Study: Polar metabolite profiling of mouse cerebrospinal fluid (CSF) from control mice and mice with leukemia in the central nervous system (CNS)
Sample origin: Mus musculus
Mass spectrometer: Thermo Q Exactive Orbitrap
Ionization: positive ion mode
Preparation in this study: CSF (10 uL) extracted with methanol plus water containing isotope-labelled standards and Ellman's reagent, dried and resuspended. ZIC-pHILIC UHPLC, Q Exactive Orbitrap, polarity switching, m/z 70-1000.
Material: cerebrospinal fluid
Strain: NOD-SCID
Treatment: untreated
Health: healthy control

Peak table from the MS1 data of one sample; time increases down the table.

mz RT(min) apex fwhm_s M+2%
121.062 7.30 4.8e5 21 -
282.060 7.30 4.8e5 76 -
428.139 7.30 4.6e5 16 -
389.070 7.30 4.2e5 11 -
207.098 7.30 3.8e5 21 -
520.128 7.30 3.4e5 19 -
349.021 7.30 3.0e5 6 -
501.134 7.30 2.9e5 10 -
175.071 7.33 1.3e6 16 -
137.034 7.33 1.2e6 13 -
168.085 7.33 8.8e5 35 -
326.107 7.33 7.7e5 16 -
241.117 7.33 7.3e5 13 -
284.123 7.33 4.8e5 27 -
150.055 7.33 3.1e5 21 -
403.060 7.36 3.2e5 17 -
260.123 7.36 2.9e5 17 -
320.133 7.38 6.9e5 13 -
161.055 7.38 5.1e5 11 -
163.111 7.38 4.5e5 14 -
136.039 7.38 3.4e5 14 -
193.061 7.38 3.0e5 24 -
122.048 7.38 3.0e5 11 -
312.118 7.38 2.6e5 14 -
121.087 7.41 7.9e5 16 -
226.080 7.41 4.7e5 17 -
345.128 7.41 4.6e5 76 -
133.069 7.41 3.2e5 29 -
384.152 7.43 1.8e6 13 -
382.133 7.43 1.3e6 35 -
122.089 7.43 1.0e6 6 -
378.138 7.43 8.4e5 13 -
122.077 7.43 5.9e5 11 -
194.102 7.43 5.7e5 22 -
375.091 7.43 4.6e5 67 -
217.118 7.43 3.7e5 19 -
333.168 7.43 3.5e5 6 -
363.139 7.43 2.2e5 11 -
300.071 7.46 1.8e6 22 -
322.076 7.46 1.4e6 33 -
116.107 7.46 1.2e6 19 -
125.107 7.46 3.9e5 167 -
214.118 7.46 3.7e5 25 -
336.128 7.46 2.9e5 94 -
182.092 7.46 2.5e5 16 -
436.341 7.46 2.5e5 11 -
402.057 7.49 1.3e6 27 -
367.049 7.49 6.8e5 10 -
390.119 7.49 3.8e5 30 -
259.164 7.49 3.5e5 13 -
392.135 7.49 3.5e5 10 -
289.072 7.49 3.1e5 13 -
294.053 7.49 3.1e5 22 -
241.034 7.49 2.5e5 13 -
357.081 7.51 5.7e5 24 -
327.070 7.51 5.5e5 24 -
144.085 7.51 4.1e5 21 -
431.383 7.51 2.7e5 17 -
115.039 7.54 2.7e6 24 -
166.049 7.54 1.3e6 25 -
228.097 7.54 4.9e5 45 -
185.044 7.54 2.9e5 30 -
179.081 7.57 2.0e6 19 -
130.067 7.57 1.6e6 13 -
212.102 7.57 1.2e6 22 -
113.034 7.57 9.3e5 19 -
119.049 7.57 8.9e5 14 -
444.149 7.57 7.1e5 13 -
156.074 7.57 5.7e5 13 -
106.082 7.57 5.6e5 16 -
414.005 7.57 5.6e5 13 -
219.133 7.57 5.2e5 18 -
392.286 7.57 4.2e5 75 -
173.081 7.57 3.6e5 8 -
412.144 7.57 3.5e5 27 -
118.065 7.57 3.2e5 10 -
373.123 7.57 2.9e5 22 -
123.044 7.59 1.6e6 14 -
336.164 7.59 1.0e6 21 -
365.118 7.59 1.0e6 30 -
147.044 7.59 1.0e6 14 -
231.170 7.59 8.8e5 21 -
454.176 7.59 6.9e5 11 -
127.076 7.59 6.3e5 16 -
120.044 7.59 4.1e5 22 -
196.071 7.59 4.1e5 16 -
106.115 7.59 3.2e5 13 -
127.086 7.59 3.1e5 25 -
377.087 7.62 7.0e5 18 -
234.077 7.62 5.3e5 40 -
192.077 7.62 3.6e5 22 -
209.092 7.62 2.6e5 21 -
157.097 7.62 2.5e5 8 -
240.050 7.62 2.4e5 13 -
368.154 7.62 2.2e5 19 -
197.044 7.65 8.0e5 22 -
209.044 7.65 4.7e5 30 -
113.023 7.65 3.9e5 24 -
112.095 7.65 3.6e5 75 -
247.165 7.67 1.9e6 19 -
